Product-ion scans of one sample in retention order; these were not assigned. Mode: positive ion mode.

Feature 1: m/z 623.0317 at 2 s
{"mz_values": [289.944, 311.947, 331.954, 351.960, 352.947, 353.957, 393.968, 413.980, 415.976, 455.986, 457.987, 475.995, 477.991, 478.990, 540.006, 541.008, 558.017, 623.033],
 "intensity_values": [7, 5, 9, 9, 4, 5, 13, 11, 9, 17, 7, 20, 30, 5, 90, 11, 34, 100]}

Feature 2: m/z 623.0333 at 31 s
{"mz_values": [289.943, 331.951, 351.961, 353.966, 371.971, 373.966, 393.973, 395.965, 413.977, 415.970, 416.954, 455.986, 475.995, 477.987, 540.007, 541.016, 558.019, 623.031],
 "intensity_values": [6, 13, 7, 5, 5, 7, 24, 4, 11, 14, 5, 17, 19, 34, 100, 13, 21, 95]}

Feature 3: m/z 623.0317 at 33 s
{"mz_values": [289.943, 290.926, 329.958, 331.956, 351.965, 353.955, 393.972, 413.979, 415.974, 455.986, 457.988, 475.992, 477.992, 478.988, 540.006, 541.004, 558.016, 623.033],
 "intensity_values": [5, 7, 4, 7, 5, 6, 16, 13, 11, 14, 5, 20, 30, 4, 87, 13, 30, 100]}

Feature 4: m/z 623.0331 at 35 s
{"mz_values": [125.994, 288.931, 289.941, 329.960, 331.959, 351.960, 353.960, 391.968, 393.971, 395.971, 413.977, 415.973, 455.988, 457.983, 475.995, 477.990, 540.005, 541.012, 558.019, 559.018, 623.034],
 "intensity_values": [6, 4, 5, 7, 4, 6, 5, 5, 15, 4, 15, 15, 7, 5, 13, 28, 80, 5, 26, 6, 100]}

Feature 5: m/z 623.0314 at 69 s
{"mz_values": [247.929, 269.937, 289.947, 329.957, 331.954, 351.961, 353.960, 373.964, 393.969, 411.985, 413.973, 415.976, 455.989, 457.980, 475.992, 477.992, 478.994, 540.007, 541.009, 558.018, 559.020, 623.031],
 "intensity_values": [5, 5, 5, 5, 13, 4, 4, 6, 14, 4, 10, 7, 11, 5, 14, 31, 4, 82, 7, 25, 4, 100]}

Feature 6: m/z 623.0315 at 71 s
{"mz_values": [247.934, 289.941, 331.952, 353.960, 373.967, 393.967, 395.967, 413.975, 415.973, 455.989, 475.991, 477.987, 478.991, 540.005, 541.007, 558.016, 559.020, 623.031],
 "intensity_values": [4, 7, 6, 5, 6, 10, 4, 13, 16, 20, 21, 28, 6, 100, 5, 27, 5, 99]}

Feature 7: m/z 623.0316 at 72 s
{"mz_values": [274.935, 287.944, 289.952, 292.926, 331.950, 333.954, 349.965, 351.961, 393.975, 395.955, 413.970, 415.972, 455.988, 457.984, 475.997, 477.989, 478.977, 493.994, 540.006, 541.010, 558.013, 623.034],
 "intensity_values": [4, 6, 8, 5, 13, 8, 5, 5, 20, 5, 6, 18, 23, 7, 21, 39, 4, 4, 95, 8, 34, 100]}

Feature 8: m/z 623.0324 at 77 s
{"mz_values": [269.941, 274.931, 289.942, 290.931, 331.953, 351.964, 353.957, 373.962, 393.969, 395.966, 413.973, 414.968, 415.975, 433.979, 455.989, 457.989, 475.990, 477.991, 540.007, 541.008, 558.017, 623.033],
 "intensity_values": [5, 7, 5, 4, 9, 6, 5, 6, 24, 5, 12, 5, 12, 5, 14, 8, 20, 26, 99, 7, 29, 100]}

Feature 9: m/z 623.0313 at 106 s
{"mz_values": [125.993, 289.943, 290.925, 291.935, 311.947, 331.956, 351.963, 352.938, 353.956, 354.943, 393.971, 413.975, 415.973, 455.993, 475.999, 477.990, 478.992, 540.006, 540.998, 542.010, 558.014, 623.029],
 "intensity_values": [5, 8, 5, 5, 4, 12, 6, 5, 8, 5, 21, 13, 8, 23, 17, 43, 9, 91, 9, 5, 30, 100]}

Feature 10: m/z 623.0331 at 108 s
{"mz_values": [125.990, 269.940, 287.947, 289.944, 291.943, 331.952, 351.955, 373.974, 393.967, 395.967, 413.975, 414.967, 415.974, 455.987, 475.989, 477.987, 478.985, 540.007, 541.012, 558.016, 559.022, 623.033],
 "intensity_values": [6, 6, 6, 9, 4, 7, 9, 5, 22, 6, 13, 5, 13, 16, 18, 23, 5, 80, 10, 22, 5, 100]}

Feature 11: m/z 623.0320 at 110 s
{"mz_values": [212.914, 287.953, 290.925, 309.952, 333.951, 349.969, 351.959, 353.952, 373.969, 393.970, 411.980, 413.976, 415.971, 455.985, 457.981, 475.993, 477.988, 540.006, 541.010, 558.019, 623.031],
 "intensity_values": [6, 7, 9, 6, 6, 6, 6, 5, 5, 31, 7, 19, 12, 17, 9, 22, 34, 95, 18, 31, 100]}

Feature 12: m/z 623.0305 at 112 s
{"mz_values": [269.937, 289.941, 290.924, 331.952, 349.965, 353.960, 393.975, 413.978, 415.972, 455.992, 475.998, 476.996, 477.990, 493.995, 540.008, 541.010, 558.018, 623.034],
 "intensity_values": [5, 6, 8, 15, 4, 5, 23, 10, 13, 13, 17, 5, 30, 4, 94, 11, 35, 100]}

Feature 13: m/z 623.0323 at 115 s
{"mz_values": [289.942, 290.004, 290.928, 331.951, 351.958, 354.947, 393.970, 395.969, 413.980, 414.959, 415.970, 416.967, 455.986, 457.982, 475.991, 477.987, 494.006, 540.006, 541.016, 558.020, 559.009, 623.030],
 "intensity_values": [5, 4, 5, 6, 4, 5, 10, 5, 11, 4, 11, 5, 17, 5, 14, 26, 4, 90, 6, 27, 4, 100]}

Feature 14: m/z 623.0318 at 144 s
{"mz_values": [269.936, 289.945, 290.926, 329.957, 331.953, 333.946, 351.957, 352.951, 353.957, 393.970, 395.967, 413.975, 415.974, 455.989, 457.984, 475.990, 477.990, 478.983, 540.006, 541.006, 558.017, 623.032],
 "intensity_values": [5, 6, 6, 5, 7, 5, 7, 4, 7, 19, 5, 12, 9, 17, 8, 20, 32, 5, 94, 11, 35, 100]}

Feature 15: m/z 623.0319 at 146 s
{"mz_values": [125.989, 269.939, 287.948, 289.944, 331.952, 333.950, 336.946, 351.959, 393.973, 413.977, 414.961, 415.973, 455.984, 456.992, 475.993, 477.992, 496.006, 540.006, 541.010, 558.015, 559.017, 623.034],
 "intensity_values": [5, 6, 7, 8, 9, 6, 6, 8, 28, 16, 5, 16, 17, 5, 20, 38, 6, 96, 12, 26, 8, 100]}

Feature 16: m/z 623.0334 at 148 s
{"mz_values": [269.939, 287.948, 289.946, 290.927, 331.954, 333.948, 351.959, 391.961, 393.970, 413.976, 415.969, 455.986, 456.981, 457.985, 475.997, 477.988, 478.980, 494.010, 540.004, 541.017, 558.018, 623.032],
 "intensity_values": [4, 7, 4, 6, 12, 4, 6, 5, 16, 18, 12, 15, 4, 5, 21, 39, 4, 5, 95, 13, 26, 100]}

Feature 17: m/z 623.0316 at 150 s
{"mz_values": [245.935, 267.940, 289.943, 329.955, 331.958, 351.963, 352.940, 353.958, 393.972, 413.971, 415.976, 416.962, 455.986, 457.978, 475.995, 477.987, 478.971, 540.005, 541.011, 558.015, 559.011, 623.034],
 "intensity_values": [5, 6, 7, 6, 6, 10, 5, 5, 15, 8, 9, 5, 13, 6, 24, 33, 5, 100, 15, 29, 7, 97]}

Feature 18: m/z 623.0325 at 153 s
{"mz_values": [125.990, 287.946, 289.947, 291.939, 311.953, 329.960, 331.957, 351.961, 371.971, 393.970, 395.960, 413.976, 415.980, 455.994, 475.994, 477.988, 540.007, 541.006, 558.017, 559.028, 623.034],
 "intensity_values": [4, 6, 5, 4, 4, 5, 10, 7, 4, 10, 5, 16, 7, 10, 20, 33, 79, 12, 29, 4, 100]}

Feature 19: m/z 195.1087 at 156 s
{"mz_values": [80.050, 107.057, 121.076, 122.083, 123.090, 124.089, 125.104, 135.048, 136.102, 137.099, 147.087, 149.106, 150.109, 177.107],
 "intensity_values": [7, 8, 12, 40, 28, 6, 4, 4, 6, 5, 7, 100, 12, 6]}

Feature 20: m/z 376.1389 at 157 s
{"mz_values": [193.049, 194.053, 211.060, 212.064, 235.097],
 "intensity_values": [100, 11, 79, 10, 11]}

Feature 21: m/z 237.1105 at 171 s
{"mz_values": [135.009, 137.024, 150.032, 151.034, 161.020, 163.035, 165.024, 178.025, 179.031, 179.072, 180.036, 191.071, 193.050, 193.086, 194.050, 202.062, 205.052, 206.057, 209.046, 220.074, 221.077, 235.096],
 "intensity_values": [8, 13, 39, 8, 8, 10, 17, 75, 41, 8, 8, 8, 100, 10, 10, 7, 68, 13, 7, 63, 10, 98]}

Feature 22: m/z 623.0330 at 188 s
{"mz_values": [123.038, 295.117, 309.135, 311.941, 329.159, 331.954, 333.951, 351.956, 353.956, 393.973, 395.971, 413.973, 415.977, 455.988, 457.990, 475.990, 477.992, 478.987, 540.008, 541.011, 558.017, 623.033],
 "intensity_values": [7, 11, 5, 6, 6, 7, 10, 11, 7, 18, 5, 9, 9, 15, 5, 13, 30, 6, 100, 16, 24, 96]}

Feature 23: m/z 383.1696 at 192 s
{"mz_values": [121.062, 149.058, 179.070, 180.074, 181.084, 209.076, 221.116, 235.094, 314.161],
 "intensity_values": [4, 4, 100, 17, 7, 5, 23, 10, 6]}

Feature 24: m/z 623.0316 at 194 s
{"mz_values": [243.940, 283.114, 329.954, 331.958, 351.048, 351.959, 353.157, 353.957, 393.969, 395.970, 413.984, 414.972, 415.976, 455.989, 457.989, 475.994, 477.988, 478.987, 540.006, 541.014, 558.020, 623.029],
 "intensity_values": [4, 5, 5, 18, 10, 6, 5, 5, 19, 7, 13, 5, 15, 21, 7, 17, 22, 7, 96, 16, 18, 100]}

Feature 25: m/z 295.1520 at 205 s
{"mz_values": [178.026, 193.049, 205.049, 220.073, 235.097, 236.101, 253.107],
 "intensity_values": [11, 25, 5, 25, 100, 12, 6]}

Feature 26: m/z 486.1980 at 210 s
{"mz_values": [97.065, 123.039, 123.079, 136.061, 137.059, 141.092, 165.052, 169.081, 191.108, 195.099, 219.101, 220.104, 223.094, 235.094, 237.111, 251.092, 253.102, 265.102, 267.125, 268.104, 437.161, 455.168],
 "intensity_values": [5, 5, 6, 11, 6, 8, 6, 5, 8, 4, 100, 21, 7, 6, 7, 6, 5, 4, 9, 9, 5, 5]}

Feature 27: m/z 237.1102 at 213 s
{"mz_values": [150.031, 177.018, 178.026, 179.033, 191.070, 193.050, 194.053, 196.037, 205.050, 220.073, 221.077, 235.097],
 "intensity_values": [19, 5, 60, 19, 5, 63, 9, 5, 29, 51, 9, 100]}

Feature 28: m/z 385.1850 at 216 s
{"mz_values": [123.042, 152.047, 167.070, 168.075, 179.071, 180.072, 221.118, 222.121, 223.133, 224.137],
 "intensity_values": [5, 6, 51, 4, 56, 5, 13, 4, 100, 12]}

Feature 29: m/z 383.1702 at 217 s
{"mz_values": [123.043, 149.060, 167.072, 179.070, 179.106, 180.073, 221.118, 223.138, 309.041],
 "intensity_values": [5, 5, 4, 100, 4, 11, 30, 5, 4]}

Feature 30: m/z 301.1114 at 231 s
{"mz_values": [95.086, 123.083, 149.059, 159.080, 163.075, 165.056, 167.070, 191.106, 201.090, 204.077, 219.102, 220.107, 237.113],
 "intensity_values": [4, 5, 12, 5, 13, 10, 8, 13, 7, 7, 100, 11, 35]}

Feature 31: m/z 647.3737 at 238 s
{"mz_values": [97.065, 123.041, 139.073, 155.064, 163.074, 177.086, 181.084, 193.085, 195.102, 196.102, 207.100, 210.084, 235.128, 237.113, 255.121, 267.123, 271.113, 323.183, 329.161, 343.118, 603.357, 647.376],
 "intensity_values": [7, 16, 5, 5, 4, 7, 5, 4, 10, 4, 6, 4, 5, 5, 6, 4, 5, 4, 7, 5, 7, 100]}

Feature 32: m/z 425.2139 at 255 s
{"mz_values": [133.102, 145.101, 163.039, 178.048, 187.148, 189.164, 219.101, 351.194, 369.206],
 "intensity_values": [4, 6, 100, 7, 22, 10, 10, 8, 8]}

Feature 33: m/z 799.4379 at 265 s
{"mz_values": [371.222, 398.244, 411.214, 412.218],
 "intensity_values": [5, 18, 100, 22]}

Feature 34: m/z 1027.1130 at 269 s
{"mz_values": [325.072, 688.029, 689.031, 701.054, 702.047, 703.052, 704.055, 705.055, 706.059, 707.053],
 "intensity_values": [5, 11, 5, 7, 80, 100, 36, 26, 8, 5]}

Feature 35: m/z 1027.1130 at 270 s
{"mz_values": [123.043, 325.070, 688.028, 701.050, 702.045, 703.052, 704.055, 705.054, 706.068],
 "intensity_values": [5, 12, 5, 9, 100, 81, 26, 20, 6]}

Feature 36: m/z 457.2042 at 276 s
{"mz_values": [206.082, 207.085, 396.253],
 "intensity_values": [100, 10, 12]}

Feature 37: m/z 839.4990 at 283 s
{"mz_values": [123.041, 123.078, 137.058, 151.071, 165.054, 181.088, 209.081, 283.116, 293.141, 339.141, 345.152, 351.171, 369.188, 397.185, 403.189, 425.218, 515.271, 518.299, 645.409, 811.506, 837.405, 839.500],
 "intensity_values": [1, 2, 1, 1, 1, 1, 2, 1, 1, 1, 1, 1, 1, 1, 1, 1, 1, 1, 1, 1, 1, 100]}

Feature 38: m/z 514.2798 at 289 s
{"mz_values": [97.064, 99.044, 121.063, 123.040, 137.058, 139.075, 177.089, 181.083, 183.063, 193.080, 195.101, 197.080, 206.083, 207.086, 223.096, 237.109, 247.114, 258.112, 267.118, 394.240, 412.248, 413.252],
 "intensity_values": [7, 5, 9, 15, 12, 5, 8, 7, 8, 5, 5, 5, 37, 9, 6, 8, 6, 27, 13, 15, 100, 32]}

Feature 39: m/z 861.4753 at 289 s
{"mz_values": [113.060, 123.042, 137.058, 179.103, 181.048, 181.084, 191.181, 195.098, 197.076, 209.115, 223.094, 251.123, 253.103, 255.124, 313.166, 353.214, 354.218, 371.219, 385.191, 385.229, 413.233, 414.237],
 "intensity_values": [7, 25, 11, 7, 19, 7, 6, 15, 7, 7, 7, 9, 8, 9, 7, 17, 12, 8, 6, 8, 100, 28]}

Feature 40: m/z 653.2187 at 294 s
{"mz_values": [123.041, 189.165, 190.171, 191.179, 304.099, 334.040, 442.235, 443.243, 445.037, 458.234, 460.248, 461.251, 476.242, 477.245, 506.203, 507.203, 524.210, 635.210, 636.209, 637.209, 638.204, 653.219],
 "intensity_values": [11, 12, 9, 16, 11, 15, 41, 15, 15, 26, 100, 28, 47, 13, 38, 12, 25, 98, 36, 34, 10, 25]}

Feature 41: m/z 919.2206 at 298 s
{"mz_values": [123.041, 137.059, 197.078, 219.100, 292.093, 529.210, 598.252, 627.313, 662.287, 726.249, 727.254, 728.249, 729.252, 742.243, 743.249, 744.243, 745.244, 790.215, 791.214, 792.221, 793.210, 919.223],
 "intensity_values": [6, 4, 6, 4, 4, 8, 7, 4, 12, 61, 30, 23, 13, 56, 26, 33, 8, 25, 14, 11, 5, 100]}

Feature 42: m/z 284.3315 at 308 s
{"mz_values": [95.088, 109.065, 111.080, 113.060, 119.084, 121.101, 123.079, 126.062, 131.085, 133.103, 137.097, 139.073, 149.097, 167.106, 209.120, 252.979, 284.331],
 "intensity_values": [4, 5, 4, 5, 3, 4, 10, 3, 4, 4, 6, 4, 3, 3, 3, 3, 100]}

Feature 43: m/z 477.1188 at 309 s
{"mz_values": [135.044, 271.065, 310.047, 325.071, 326.073, 343.081, 344.085],
 "intensity_values": [7, 7, 13, 34, 11, 100, 24]}

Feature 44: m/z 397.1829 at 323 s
{"mz_values": [106.065, 132.043, 150.055, 151.058, 206.117],
 "intensity_values": [38, 11, 100, 8, 5]}

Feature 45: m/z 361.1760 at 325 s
{"mz_values": [107.083, 109.098, 113.061, 123.080, 133.098, 181.005, 182.014, 184.088, 193.102, 195.021, 207.022, 211.112, 212.082, 219.057, 247.051, 257.079, 259.050, 275.119, 303.115, 305.109, 332.118, 359.255],
 "intensity_values": [14, 29, 9, 11, 16, 100, 10, 12, 10, 14, 29, 11, 15, 15, 49, 14, 25, 12, 86, 10, 11, 16]}

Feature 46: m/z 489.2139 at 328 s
{"mz_values": [95.086, 97.064, 99.045, 101.061, 123.040, 167.072, 191.107, 193.048, 194.053, 209.079, 219.102, 220.104, 221.110, 235.096, 236.102, 237.113, 238.117, 239.116, 253.104, 283.115, 297.127, 487.362],
 "intensity_values": [6, 6, 8, 6, 10, 31, 7, 78, 10, 16, 90, 15, 11, 100, 19, 76, 16, 7, 6, 7, 6, 41]}

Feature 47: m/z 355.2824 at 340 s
{"mz_values": [95.084, 97.061, 97.104, 107.084, 109.063, 109.100, 113.061, 123.044, 123.081, 123.113, 125.059, 135.116, 137.094, 139.112, 149.059, 153.094, 181.083, 209.079, 221.117, 267.119, 327.089, 355.283],
 "intensity_values": [5, 3, 4, 6, 3, 7, 3, 4, 12, 5, 4, 4, 6, 5, 4, 3, 4, 7, 4, 4, 3, 100]}

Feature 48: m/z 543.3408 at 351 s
{"mz_values": [123.041, 123.079, 151.073, 153.092, 163.074, 181.084, 183.062, 195.097, 197.081, 223.094, 237.108, 251.123, 267.122, 283.111, 407.242, 408.245, 409.244, 487.278, 528.466, 543.341],
 "intensity_values": [14, 11, 4, 5, 5, 7, 6, 4, 8, 5, 4, 4, 6, 4, 100, 25, 7, 12, 4, 87]}

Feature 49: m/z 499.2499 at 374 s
{"mz_values": [109.066, 121.063, 123.041, 123.115, 179.070, 179.103, 181.083, 193.083, 195.099, 197.078, 207.100, 209.077, 237.108, 253.103, 255.121, 277.142, 295.117, 295.152, 311.148, 335.223, 369.191, 497.286],
 "intensity_values": [21, 27, 100, 21, 19, 20, 63, 27, 26, 21, 18, 22, 32, 28, 48, 19, 19, 25, 21, 29, 22, 19]}

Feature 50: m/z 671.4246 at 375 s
{"mz_values": [121.063, 123.041, 137.057, 181.084, 195.097, 197.076, 209.079, 223.093, 237.111, 253.104, 255.121, 295.150, 329.159, 341.159, 360.214, 361.217, 369.190, 407.241, 408.245, 615.364, 669.403, 671.426],
 "intensity_values": [3, 8, 6, 8, 3, 3, 5, 2, 4, 3, 4, 3, 3, 3, 44, 7, 2, 34, 7, 3, 3, 100]}

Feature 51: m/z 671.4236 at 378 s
{"mz_values": [123.041, 137.058, 151.075, 181.082, 195.099, 209.077, 237.109, 255.120, 295.152, 329.158, 341.158, 360.214, 361.218, 362.222, 375.190, 385.182, 407.241, 408.244, 443.201, 449.264, 450.269, 671.425],
 "intensity_values": [7, 5, 4, 6, 5, 9, 5, 7, 5, 5, 4, 87, 24, 5, 5, 6, 71, 22, 6, 4, 6, 100]}

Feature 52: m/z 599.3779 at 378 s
{"mz_values": [123.041, 169.048, 181.082, 195.098, 204.138, 230.117, 232.133, 248.127, 258.112, 260.129, 275.090, 276.122, 278.139, 294.134, 295.148, 304.118, 322.128, 323.134, 331.154, 378.193, 546.304, 548.322],
 "intensity_values": [17, 15, 17, 16, 15, 52, 68, 17, 16, 21, 16, 85, 20, 23, 13, 46, 100, 14, 46, 22, 23, 49]}

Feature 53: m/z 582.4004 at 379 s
{"mz_values": [169.049, 179.034, 202.122, 203.107, 204.138, 230.118, 231.120, 232.134, 233.138, 248.128, 258.113, 260.093, 260.128, 276.124, 277.127, 278.138, 294.134, 302.102, 304.117, 322.129, 323.133, 376.177],
 "intensity_values": [19, 22, 16, 9, 24, 96, 17, 100, 13, 22, 16, 11, 12, 84, 19, 10, 26, 36, 39, 49, 9, 8]}

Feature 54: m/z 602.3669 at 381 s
{"mz_values": [123.041, 137.057, 181.082, 193.084, 195.100, 197.078, 209.079, 237.105, 251.107, 253.104, 255.124, 279.102, 279.160, 329.160, 341.159, 353.175, 472.228, 502.315, 546.301, 547.308, 548.317, 602.366],
 "intensity_values": [4, 2, 1, 1, 1, 2, 3, 2, 3, 2, 2, 2, 2, 2, 2, 4, 1, 2, 11, 3, 5, 100]}

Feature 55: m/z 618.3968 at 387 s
{"mz_values": [123.042, 137.056, 181.084, 183.065, 193.085, 195.096, 197.078, 237.110, 247.167, 255.123, 267.121, 283.114, 311.145, 313.165, 329.160, 477.989, 540.003, 558.018, 559.435, 615.461, 616.383, 618.398],
 "intensity_values": [51, 23, 15, 20, 16, 13, 28, 17, 14, 22, 17, 13, 20, 14, 35, 17, 32, 17, 19, 21, 66, 100]}

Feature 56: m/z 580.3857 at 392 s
{"mz_values": [123.042, 137.057, 184.095, 228.101, 246.113, 260.165, 274.109, 302.176, 303.177, 306.173, 330.170, 348.180, 349.183, 362.232, 376.250, 404.243, 405.248, 422.254, 478.316, 479.318, 524.321, 580.386],
 "intensity_values": [9, 6, 6, 5, 6, 5, 7, 29, 6, 6, 13, 12, 5, 14, 7, 35, 8, 6, 26, 6, 7, 100]}

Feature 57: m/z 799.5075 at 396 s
{"mz_values": [123.041, 137.057, 151.071, 181.083, 209.078, 219.123, 237.110, 253.104, 255.120, 279.157, 280.160, 360.212, 407.241, 408.245, 409.251, 441.208, 488.299, 489.303, 663.409, 664.412, 665.418, 799.507],
 "intensity_values": [4, 2, 2, 2, 2, 3, 2, 2, 2, 13, 2, 2, 31, 6, 2, 1, 20, 4, 16, 7, 2, 100]}

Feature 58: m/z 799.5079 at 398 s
{"mz_values": [123.041, 151.072, 181.084, 193.082, 195.099, 197.076, 209.077, 237.111, 251.124, 253.107, 255.118, 267.120, 407.240, 408.246, 429.202, 488.298, 489.302, 577.348, 578.351, 663.407, 732.465, 799.508],
 "intensity_values": [9, 4, 6, 4, 4, 5, 8, 7, 4, 5, 5, 4, 40, 10, 4, 32, 8, 5, 7, 14, 6, 100]}

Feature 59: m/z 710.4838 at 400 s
{"mz_values": [179.034, 256.134, 260.092, 284.129, 286.143, 302.138, 312.124, 314.138, 328.120, 330.134, 331.137, 348.143, 358.128, 358.202, 374.120, 376.140, 386.196, 387.203, 394.148, 404.207, 430.185, 460.268],
 "intensity_values": [17, 32, 21, 92, 41, 69, 26, 18, 17, 100, 19, 54, 27, 52, 43, 74, 73, 20, 26, 22, 17, 25]}

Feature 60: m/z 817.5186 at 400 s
{"mz_values": [123.040, 137.057, 181.083, 183.066, 195.097, 197.078, 209.077, 237.111, 251.123, 253.103, 267.119, 281.137, 369.190, 385.185, 397.180, 403.191, 455.223, 471.222, 761.459, 814.528, 815.459, 817.518],
 "intensity_values": [3, 3, 3, 2, 2, 2, 2, 2, 2, 3, 2, 2, 2, 2, 2, 2, 3, 2, 3, 3, 1, 100]}

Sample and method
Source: Devriesia strelitziicola
Acquired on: impact HD
Preparation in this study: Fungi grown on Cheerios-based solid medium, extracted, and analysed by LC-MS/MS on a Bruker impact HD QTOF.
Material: fungal culture extract
Medium: Cheerios-based medium
Dataset: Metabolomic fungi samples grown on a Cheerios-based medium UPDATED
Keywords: Metabolomic, fungi, Microbes, Cheerios
MassIVE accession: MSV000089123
